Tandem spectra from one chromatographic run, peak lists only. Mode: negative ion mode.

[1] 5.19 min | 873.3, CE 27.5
major (> 20 %) | 726.5; 725.6; 724.6
minor (≤ 20 %) | 858.0; 810.6; 809.7; 796.5; 752.6; 751.6; 750.9; 750.3; 741.6

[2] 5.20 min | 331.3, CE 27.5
major (> 20 %) | 313.3
minor (≤ 20 %) | 331.3; 314.3

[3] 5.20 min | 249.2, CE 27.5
major (> 20 %) | 205.2
minor (≤ 20 %) | 231.1; 229.2; 151.1

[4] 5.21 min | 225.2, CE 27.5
major (> 20 %) | 225.1
minor (≤ 20 %) | 208.2; 207.2; 181.2

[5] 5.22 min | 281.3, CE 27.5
major (> 20 %) | 281.3; 263.2
minor (≤ 20 %) | 264.3; 253.3; 250.3; 249.3; 237.2; 236.4; 224.0; 223.2; 195.3; 190.9; 183.2; 164.2; 97.0

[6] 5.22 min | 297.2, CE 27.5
major (> 20 %) | 253.3; 182.9
minor (≤ 20 %) | 297.2; 254.3; 233.3; 225.1; 212.0; 198.1; 197.0; 184.0; 169.9; 155.1; 139.1

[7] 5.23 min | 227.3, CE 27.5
major (> 20 %) | 227.3; 208.1
minor (≤ 20 %) | 212.1; 209.2

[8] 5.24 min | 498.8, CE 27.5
major (> 20 %) | 481.4; 426.3; 425.3; 249.3
minor (≤ 20 %) | 480.4; 479.4; 469.0; 467.6; 465.6; 463.3; 455.2; 454.3; 453.2; 437.0; 435.4; 427.3; 417.3; 224.9

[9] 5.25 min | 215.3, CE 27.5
major (> 20 %) | 215.2
minor (≤ 20 %) | 196.2

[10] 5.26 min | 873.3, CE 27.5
major (> 20 %) | 725.6; 724.6
minor (≤ 20 %) | 810.5; 809.5; 796.5; 751.7; 750.7; 741.8; 726.6

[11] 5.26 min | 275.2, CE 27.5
major (> 20 %) | 231.2
minor (≤ 20 %) | 257.2; 177.2

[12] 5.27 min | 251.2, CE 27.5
major (> 20 %) | 233.1
minor (≤ 20 %) | 251.3; 234.2; 231.2; 206.2

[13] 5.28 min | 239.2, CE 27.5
major (> 20 %) | 239.2
minor (≤ 20 %) | 223.0; 222.2; 221.2

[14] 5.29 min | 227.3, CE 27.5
major (> 20 %) | 227.1
minor (≤ 20 %) | 212.0; 209.3; 153.1

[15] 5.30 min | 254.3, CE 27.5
major (> 20 %) | 254.4; 238.0; 234.3
minor (≤ 20 %) | 240.2; 239.2; 237.2; 235.3; 233.3; 226.1; 211.2; 209.1; 197.2

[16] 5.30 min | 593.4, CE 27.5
major (> 20 %) | 413.2; 315.0; 277.2; 241.1
minor (≤ 20 %) | 414.3; 316.1; 278.2; 223.1

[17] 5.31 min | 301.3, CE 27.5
major (> 20 %) | 257.2
minor (≤ 20 %) | 203.2

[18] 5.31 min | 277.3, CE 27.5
major (> 20 %) | 259.3; 233.2
minor (≤ 20 %) | 275.2; 260.3; 234.3; 179.0

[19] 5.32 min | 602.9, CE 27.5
major (> 20 %) | 301.2; 277.2; 257.2
minor (≤ 20 %) | 433.4; 302.2; 278.2; 258.3; 203.1

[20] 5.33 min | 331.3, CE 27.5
major (> 20 %) | 313.3
minor (≤ 20 %) | 331.3; 314.3

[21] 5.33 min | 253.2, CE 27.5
major (> 20 %) | 253.2
minor (≤ 20 %) | 235.3

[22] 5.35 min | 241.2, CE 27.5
major (> 20 %) | 241.2
minor (≤ 20 %) | 223.2

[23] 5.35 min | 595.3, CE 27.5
major (> 20 %) | 415.3; 315.0; 279.2; 241.0
minor (≤ 20 %) | 416.3; 316.0; 280.3; 223.0

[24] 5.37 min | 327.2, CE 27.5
major (> 20 %) | 283.3
minor (≤ 20 %) | 229.3; 191.1

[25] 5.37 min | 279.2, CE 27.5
major (> 20 %) | 261.2
minor (≤ 20 %) | 262.2; 259.2

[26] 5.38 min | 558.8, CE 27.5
major (> 20 %) | 427.4

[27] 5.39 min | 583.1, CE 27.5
major (> 20 %) | 279.2
minor (≤ 20 %) | 280.1

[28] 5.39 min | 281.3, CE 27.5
major (> 20 %) | 262.2
minor (≤ 20 %) | 263.2

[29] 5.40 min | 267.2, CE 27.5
major (> 20 %) | 267.2; 249.3
minor (≤ 20 %) | 250.2; 247.0; 223.2; 142.0; 140.2; 133.1

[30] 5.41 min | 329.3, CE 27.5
major (> 20 %) | 285.2
minor (≤ 20 %) | 311.4; 286.3; 231.1

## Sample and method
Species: Rattus norvegicus
Acquired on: Thermo Q Exactive Orbitrap
Material: brain tissue
Method: negative mode, reversed phase C18-PFP
Sample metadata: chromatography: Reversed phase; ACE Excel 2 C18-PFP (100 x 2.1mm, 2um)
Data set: Cocaine administration and withdrawal
Accession: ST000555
